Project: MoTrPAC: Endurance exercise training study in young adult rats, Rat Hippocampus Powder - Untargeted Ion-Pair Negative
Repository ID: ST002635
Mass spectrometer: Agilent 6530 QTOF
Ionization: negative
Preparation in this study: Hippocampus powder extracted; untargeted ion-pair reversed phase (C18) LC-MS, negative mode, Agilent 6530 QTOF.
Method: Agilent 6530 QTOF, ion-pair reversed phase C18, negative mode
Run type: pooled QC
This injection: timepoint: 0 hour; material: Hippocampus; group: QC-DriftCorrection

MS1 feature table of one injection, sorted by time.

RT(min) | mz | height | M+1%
16.12 | 505.220 | 8.8e2 | -
16.12 | 1007.264 | 8.4e2 | -
16.12 | 839.537 | 8.3e2 | -
16.12 | 1036.253 | 7.8e2 | -
16.12 | 843.566 | 7.5e2 | -
16.12 | 947.520 | 6.8e2 | -
16.13 | 644.448 | 2.5e3 | -
16.13 | 696.346 | 1.7e3 | -
16.13 | 887.607 | 1.3e3 | -
16.13 | 583.333 | 1.2e3 | -
16.13 | 669.626 | 8.9e2 | -
16.13 | 951.278 | 8.8e2 | -
16.13 | 781.324 | 8.3e2 | -
16.15 | 641.474 | 2.6e3 | -
16.15 | 726.449 | 1.5e3 | -
16.15 | 863.707 | 1.5e3 | 51
16.15 | 1121.233 | 9.7e2 | -
16.15 | 842.515 | 8.1e2 | -
16.17 | 889.587 | 2.5e3 | 72
16.17 | 904.554 | 1.7e3 | 54
16.17 | 799.539 | 9.6e2 | -
16.17 | 974.575 | 9.3e2 | -
16.17 | 854.624 | 9.3e2 | 60
16.17 | 732.453 | 9.1e2 | 74
16.17 | 1028.858 | 8.1e2 | -
16.17 | 1077.484 | 7.6e2 | -
16.17 | 1108.847 | 6.6e2 | -
16.18 | 886.608 | 2.3e3 | -
16.18 | 452.207 | 1.1e3 | -
16.18 | 545.280 | 8.0e2 | -
16.18 | 566.102 | 7.0e2 | -
16.18 | 449.324 | 6.8e2 | -
16.18 | 594.375 | 6.7e2 | -
16.18 | 909.555 | 6.6e2 | -
16.20 | 533.208 | 2.9e3 | 22
16.20 | 416.242 | 2.2e3 | 27
16.20 | 413.267 | 1.9e3 | -
16.20 | 830.626 | 1.7e3 | 60
16.20 | 755.444 | 1.6e3 | 67
16.20 | 720.478 | 1.3e3 | 68
16.20 | 837.443 | 1.1e3 | 54
16.20 | 498.244 | 9.7e2 | -
16.20 | 983.816 | 9.0e2 | -
16.20 | 703.162 | 8.5e2 | -
16.20 | 561.354 | 7.7e2 | -
16.20 | 700.187 | 7.6e2 | -
16.20 | 709.404 | 7.5e2 | -
16.22 | 530.233 | 3.6e3 | 23
16.22 | 749.492 | 2.7e3 | 50
16.22 | 618.185 | 1.6e3 | -
16.22 | 717.506 | 1.5e3 | 37
16.22 | 939.740 | 1.5e3 | 83
16.22 | 802.486 | 1.2e3 | -
16.22 | 465.155 | 1.1e3 | -
16.22 | 949.538 | 9.7e2 | 187
16.22 | 957.632 | 8.7e2 | -
16.22 | 682.417 | 8.4e2 | -
16.22 | 621.159 | 7.1e2 | -
16.23 | 971.727 | 2.8e3 | 64
16.23 | 611.545 | 2.5e3 | 48
16.23 | 612.235 | 1.6e3 | -
16.23 | 536.181 | 1.6e3 | -
16.23 | 609.261 | 1.3e3 | -
16.23 | 615.212 | 1.2e3 | 49
16.23 | 834.478 | 1.2e3 | -
16.23 | 1056.708 | 1.1e3 | 60
16.23 | 974.702 | 1.1e3 | -
16.23 | 984.819 | 9.3e2 | -
16.23 | 694.239 | 9.2e2 | -
16.23 | 1027.858 | 9.0e2 | -
16.23 | 922.421 | 8.8e2 | -
16.23 | 867.730 | 8.4e2 | -
16.23 | 971.594 | 8.1e2 | -
16.23 | 840.419 | 7.8e2 | -
16.23 | 1054.726 | 7.1e2 | -
16.23 | 967.554 | 6.7e2 | -
16.25 | 527.258 | 3.1e3 | 32
16.25 | 1026.200 | 1.5e3 | -
16.25 | 463.159 | 1.4e3 | -
16.25 | 950.883 | 1.4e3 | 59
16.25 | 761.416 | 1.2e3 | -
16.25 | 645.489 | 1.1e3 | -
16.25 | 888.559 | 1.0e3 | -
16.25 | 697.214 | 9.6e2 | -
16.30 | 804.225 | 3.2e3 | 23
16.30 | 889.202 | 2.2e3 | 37
16.30 | 1059.158 | 1.8e3 | 34
16.30 | 573.485 | 1.1e3 | -
16.30 | 418.298 | 7.8e2 | -
16.30 | 768.537 | 7.7e2 | -
16.30 | 578.347 | 7.6e2 | -
16.30 | 1020.501 | 6.6e2 | -
16.32 | 719.247 | 2.8e3 | 31
16.32 | 974.179 | 2.4e3 | 26
16.32 | 1144.134 | 1.9e3 | -
16.32 | 546.316 | 1.9e3 | 54
16.32 | 846.538 | 1.0e3 | -
16.32 | 930.558 | 9.1e2 | -
16.32 | 583.336 | 7.2e2 | -
16.33 | 891.532 | 1.3e3 | -
